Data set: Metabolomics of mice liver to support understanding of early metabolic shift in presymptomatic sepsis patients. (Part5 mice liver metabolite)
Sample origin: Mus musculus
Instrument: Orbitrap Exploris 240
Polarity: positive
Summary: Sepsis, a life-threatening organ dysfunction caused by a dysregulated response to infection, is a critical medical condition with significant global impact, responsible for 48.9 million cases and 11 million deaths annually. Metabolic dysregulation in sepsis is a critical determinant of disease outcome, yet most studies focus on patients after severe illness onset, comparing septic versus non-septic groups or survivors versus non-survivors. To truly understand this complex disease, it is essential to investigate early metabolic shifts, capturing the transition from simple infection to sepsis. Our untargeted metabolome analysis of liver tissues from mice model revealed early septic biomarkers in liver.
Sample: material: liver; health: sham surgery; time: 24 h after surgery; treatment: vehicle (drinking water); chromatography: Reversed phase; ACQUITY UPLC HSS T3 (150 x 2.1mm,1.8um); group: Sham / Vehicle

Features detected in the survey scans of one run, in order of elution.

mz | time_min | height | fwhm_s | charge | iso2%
100.076 | 7.84 | 3.1e5 | 6 | - | -
265.104 | 7.85 | 9.3e5 | 3 | - | -
237.147 | 7.85 | 3.5e5 | 7 | - | -
226.952 | 7.85 | 2.1e5 | 57 | - | -
317.243 | 7.86 | 6.5e5 | 3 | - | -
442.338 | 7.86 | 4.3e5 | 5 | - | -
236.907 | 7.86 | 3.3e5 | 61 | - | -
102.091 | 7.86 | 3.1e5 | 3 | - | -
185.154 | 7.86 | 2.4e5 | 3 | - | -
269.174 | 7.86 | 1.9e5 | 4 | - | -
268.238 | 7.87 | 1.9e5 | 3 | - | -
174.992 | 7.88 | 1.5e6 | 3 | - | -
534.254 | 7.88 | 8.4e5 | 3 | - | -
350.987 | 7.88 | 7.0e5 | 3 | - | -
348.990 | 7.88 | 6.5e5 | 3 | - | -
254.994 | 7.88 | 5.5e5 | 3 | - | -
98.984 | 7.88 | 4.7e5 | 3 | - | -
245.100 | 7.88 | 2.1e5 | 58 | - | -
392.228 | 7.89 | 5.3e5 | 3 | - | -
244.206 | 7.89 | 3.7e5 | 3 | - | -
197.154 | 7.91 | 3.1e5 | 14 | - | -
202.180 | 7.93 | 7.3e5 | 3 | - | -
266.139 | 7.93 | 3.9e5 | 3 | - | -
141.102 | 7.93 | 1.8e5 | 10 | - | -
242.211 | 7.94 | 4.5e5 | 3 | - | -
340.348 | 7.94 | 2.8e5 | 19 | - | -
620.291 | 7.95 | 7.4e5 | 3 | - | -
123.080 | 7.95 | 2.0e5 | 34 | - | -
225.149 | 7.96 | 1.5e6 | 3 | - | -
396.275 | 7.96 | 3.2e5 | 3 | - | -
918.431 | 7.96 | 2.4e5 | 5 | - | -
81.070 | 7.97 | 1.4e6 | 3 | - | -
139.148 | 7.97 | 1.3e6 | 3 | - | -
97.101 | 7.97 | 5.4e5 | 3 | - | -
179.107 | 7.97 | 5.2e5 | 3 | - | -
177.127 | 7.97 | 4.0e5 | 3 | - | -
277.179 | 7.97 | 3.1e5 | 4 | - | -
163.075 | 7.97 | 1.8e5 | 3 | - | -
309.204 | 7.98 | 6.0e5 | 4 | - | -
376.298 | 7.98 | 5.6e5 | 21 | - | -
